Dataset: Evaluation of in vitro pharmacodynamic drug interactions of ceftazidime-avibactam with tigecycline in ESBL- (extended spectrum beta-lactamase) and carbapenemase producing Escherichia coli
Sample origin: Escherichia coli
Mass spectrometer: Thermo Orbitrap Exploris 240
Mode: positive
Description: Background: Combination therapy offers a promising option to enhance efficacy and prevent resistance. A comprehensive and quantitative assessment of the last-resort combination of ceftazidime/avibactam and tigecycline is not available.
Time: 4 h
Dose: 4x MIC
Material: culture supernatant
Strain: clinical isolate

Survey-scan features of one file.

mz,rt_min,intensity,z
401.2869,8.73,4.0e6,1
133.0316,8.73,1.2e6,-
291.1425,8.74,5.5e6,1
110.0704,8.74,6.0e5,-
296.1354,8.74,5.5e5,-
281.1129,8.74,5.5e5,-
175.1076,8.76,7.1e6,-
72.0807,8.76,6.5e6,1
237.0902,8.76,4.9e6,1
270.1578,8.76,2.2e6,1
120.0806,8.76,1.9e6,-
445.2292,8.76,9.6e5,1
447.2446,8.76,6.9e5,1
167.0895,8.76,6.4e5,-
223.1552,8.76,6.3e5,-
499.2508,8.76,5.6e5,-
364.1613,8.77,1.8e6,1
391.2366,8.77,6.3e5,-
269.1683,8.79,1.1e6,-
276.1373,8.80,1.1e6,1
354.1632,8.80,8.8e5,1
346.1970,8.80,7.0e5,-
282.1422,8.82,8.0e5,-
246.1445,8.82,6.7e5,-
260.1604,8.83,2.8e6,1
366.1631,8.83,2.4e6,1
268.1267,8.83,1.1e6,1
201.1233,8.83,1.1e6,-
86.0599,8.83,9.8e5,-
431.2498,8.83,9.0e5,-
424.2076,8.83,7.6e5,-
145.0970,8.83,7.5e5,-
132.0766,8.85,6.5e6,1
269.1107,8.85,1.7e6,1
393.1802,8.86,3.4e6,1
415.1620,8.86,1.9e6,1
197.0896,8.86,1.7e6,-
263.1388,8.86,8.0e5,-
216.1341,8.86,7.6e5,-
233.1495,8.86,5.7e5,-
414.1982,8.88,4.8e6,1
275.2075,8.88,2.4e6,-
370.2083,8.88,1.6e6,1
285.1667,8.88,1.4e6,1
182.0810,8.88,1.1e6,1
281.1129,8.88,8.9e5,-
289.1868,8.88,8.2e5,-
410.1919,8.88,8.1e5,-
272.1604,8.88,7.9e5,1
245.1377,8.88,7.5e5,-
100.0756,8.88,7.4e5,-
192.0866,8.88,6.7e5,-
558.2877,8.88,6.6e5,-
507.2558,8.88,5.6e5,1
104.0705,8.90,5.0e6,-
150.0582,8.90,3.6e6,-
159.1127,8.90,1.5e6,-
541.3451,8.90,6.1e5,1
317.1817,8.91,8.8e5,-
227.1001,8.93,3.9e6,-
511.2371,8.93,1.6e6,-
339.1660,8.93,1.3e6,-
388.1511,8.93,5.5e5,-
102.0548,8.93,5.5e5,-
251.1407,8.94,4.1e6,1
337.1479,8.94,2.8e6,1
488.2863,8.94,2.8e6,-
559.3806,8.94,2.6e6,1
332.1812,8.94,2.5e6,1
354.1632,8.94,1.3e6,-
250.1444,8.94,9.5e5,-
299.1001,8.94,8.4e5,-
426.2455,8.94,6.5e5,-
305.1084,8.94,6.5e5,-
592.3184,8.94,6.1e5,-
329.1817,8.94,5.9e5,-
176.0916,8.97,1.5e6,-
381.2470,8.99,5.3e6,1
443.2245,8.99,1.4e6,1
261.0902,8.99,1.0e6,-
370.1580,8.99,7.4e5,-
489.2898,8.99,7.3e5,-
519.2290,9.00,1.9e6,-
424.2075,9.00,1.8e6,-
348.1762,9.00,1.3e6,-
465.2060,9.00,9.5e5,-
359.2796,9.00,7.0e5,-
84.0806,9.02,6.1e5,-
521.2812,9.03,3.9e6,-
543.2630,9.03,1.5e6,-
373.2806,9.03,1.4e6,-
87.0439,9.03,1.4e6,-
228.4188,9.03,1.2e6,-
360.2620,9.03,9.9e5,-
105.0675,9.03,7.5e5,-
717.5213,9.03,7.1e5,-
622.3281,9.03,5.8e5,-
86.0948,9.03,5.7e5,-
123.0779,9.05,5.7e6,-
489.2551,9.05,3.5e6,1
